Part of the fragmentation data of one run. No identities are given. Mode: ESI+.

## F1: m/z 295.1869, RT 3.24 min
[113.130,50] [121.062,55] [135.079,74] [143.104,56] [175.081,57] [181.053,98] [185.135,62] [201.164,83] [237.093,100] [293.162,57]

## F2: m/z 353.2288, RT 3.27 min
[123.041,12] [169.084,10] [191.111,13] [237.100,10] [249.154,12] [295.149,13] [318.100,10] [351.181,12] [351.212,21] [353.228,100]

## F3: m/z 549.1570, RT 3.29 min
[95.013,9] [119.081,9] [169.046,10] [175.070,9] [233.075,15] [234.089,9] [337.106,100] [338.111,36] [339.175,14] [549.163,67]

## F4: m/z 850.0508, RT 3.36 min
[248.915,9] [328.965,12] [365.222,13] [411.941,9] [431.947,9] [563.967,10] [675.981,16] [808.000,100] [809.001,14] [850.047,36]

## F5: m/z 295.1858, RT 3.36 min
[91.054,16] [121.041,16] [129.092,19] [165.126,27] [193.113,32] [219.105,16] [249.112,16] [258.193,18] [259.171,19] [277.151,100]

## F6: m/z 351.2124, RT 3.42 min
[167.068,3] [195.112,3] [204.154,2] [235.095,5] [251.119,2] [274.104,2] [316.191,2] [333.211,3] [349.192,2] [351.212,100]

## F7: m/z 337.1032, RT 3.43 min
[93.073,17] [99.042,17] [109.097,15] [137.059,15] [142.833,14] [182.053,17] [191.108,19] [224.137,17] [250.126,15] [335.182,100]

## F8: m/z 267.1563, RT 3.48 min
[111.116,7] [119.086,6] [139.068,8] [139.105,7] [151.116,11] [181.052,6] [183.096,7] [208.137,9] [224.090,7] [267.156,100]

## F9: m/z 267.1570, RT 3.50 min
[171.113,14] [177.161,12] [189.133,10] [203.111,11] [233.227,18] [239.130,11] [249.144,18] [250.141,11] [251.202,11] [267.155,100]

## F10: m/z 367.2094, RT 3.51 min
[99.002,9] [99.093,10] [109.062,9] [143.066,10] [173.095,9] [294.897,14] [349.186,13] [365.136,18] [365.188,59] [367.205,100]

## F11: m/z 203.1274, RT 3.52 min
[116.001,16] [121.102,19] [149.092,17] [160.986,10] [186.118,11] [187.135,14] [203.131,100]

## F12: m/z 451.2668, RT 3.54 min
[167.069,29] [177.119,46] [244.137,32] [245.143,29] [275.160,40] [431.232,39] [433.260,63] [435.237,46] [449.211,98] [449.251,100]

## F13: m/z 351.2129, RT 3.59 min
[109.098,7] [165.056,6] [165.121,5] [217.086,6] [307.184,7] [333.199,8] [345.133,6] [349.152,11] [349.191,27] [351.212,100]

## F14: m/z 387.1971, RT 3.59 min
[155.098,14] [161.054,9] [203.131,10] [217.093,8] [219.065,9] [313.172,9] [351.228,8] [359.149,11] [369.175,9] [387.197,100]

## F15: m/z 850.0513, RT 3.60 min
[163.105,7] [183.092,8] [432.934,7] [543.949,7] [563.956,7] [563.996,7] [675.962,9] [807.994,100] [808.995,16] [850.041,44]

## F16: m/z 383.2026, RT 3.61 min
[95.088,16] [101.056,13] [123.043,28] [153.090,15] [223.089,15] [249.126,15] [281.132,18] [308.234,15] [381.223,25] [383.199,100]

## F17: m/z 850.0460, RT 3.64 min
[91.052,8] [173.988,8] [177.054,11] [191.070,9] [205.083,13] [370.971,11] [479.235,15] [791.306,10] [807.993,100] [808.989,13]

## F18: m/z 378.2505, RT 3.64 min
[93.045,79] [131.085,77] [170.111,100] [205.060,86] [233.080,89] [268.090,84] [289.211,85] [304.189,86] [311.182,92] [378.249,99]

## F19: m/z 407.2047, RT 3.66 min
[111.079,33] [125.095,24] [195.099,28] [215.127,39] [249.120,21] [251.127,100] [309.165,23] [391.220,23] [405.195,26] [405.230,25]

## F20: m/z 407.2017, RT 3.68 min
[185.084,6] [191.076,6] [233.120,7] [235.093,7] [251.123,43] [265.137,7] [267.136,8] [293.136,13] [319.162,7] [407.200,100]

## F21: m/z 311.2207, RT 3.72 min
[193.160,20] [211.169,33] [233.186,13] [251.129,14] [275.204,27] [293.209,100] [294.218,29] [295.186,12] [302.077,13] [311.218,64]

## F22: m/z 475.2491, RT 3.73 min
[89.059,10] [133.082,15] [177.115,7] [254.211,8] [309.190,7] [370.102,7] [419.268,7] [425.188,8] [442.261,7] [475.246,100]

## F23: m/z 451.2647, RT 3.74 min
[167.069,9] [207.137,8] [209.087,8] [245.134,10] [353.248,9] [377.195,9] [435.225,8] [435.259,18] [449.237,31] [451.270,100]

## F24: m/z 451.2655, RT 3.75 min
[97.103,8] [125.093,9] [177.053,8] [215.146,8] [227.126,9] [299.097,9] [378.229,9] [432.242,9] [449.250,36] [451.261,100]

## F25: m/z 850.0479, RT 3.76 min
[141.098,8] [185.127,7] [223.154,8] [297.185,8] [393.217,10] [675.974,8] [676.002,8] [807.997,100] [809.008,21] [850.041,35]

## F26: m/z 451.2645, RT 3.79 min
[177.056,11] [223.132,11] [261.131,10] [291.144,12] [311.162,11] [325.083,10] [335.179,10] [435.296,12] [449.253,55] [451.268,100]

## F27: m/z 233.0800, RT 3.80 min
[105.032,37] [197.008,28] [197.117,20] [197.192,28] [215.127,100] [217.100,36]

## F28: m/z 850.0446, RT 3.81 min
[175.988,7] [227.933,9] [248.914,8] [317.936,7] [377.220,7] [493.262,8] [675.982,15] [676.976,8] [807.999,100] [809.004,18]

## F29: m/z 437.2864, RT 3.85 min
[97.069,6] [113.096,6] [181.051,10] [182.061,7] [209.083,7] [262.172,6] [419.289,7] [435.237,23] [435.278,20] [437.289,100]

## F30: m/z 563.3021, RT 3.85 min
[89.059,25] [131.071,15] [133.081,46] [153.052,19] [177.107,17] [283.225,17] [323.091,27] [335.185,40] [355.118,49] [563.299,100]

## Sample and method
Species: Homo sapiens
MS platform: maXis
Preparation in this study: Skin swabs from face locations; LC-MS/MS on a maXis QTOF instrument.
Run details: treatment: Colgate facial cleanser; time: day 1, 24 hours after first use; material: facial skin swab
Project: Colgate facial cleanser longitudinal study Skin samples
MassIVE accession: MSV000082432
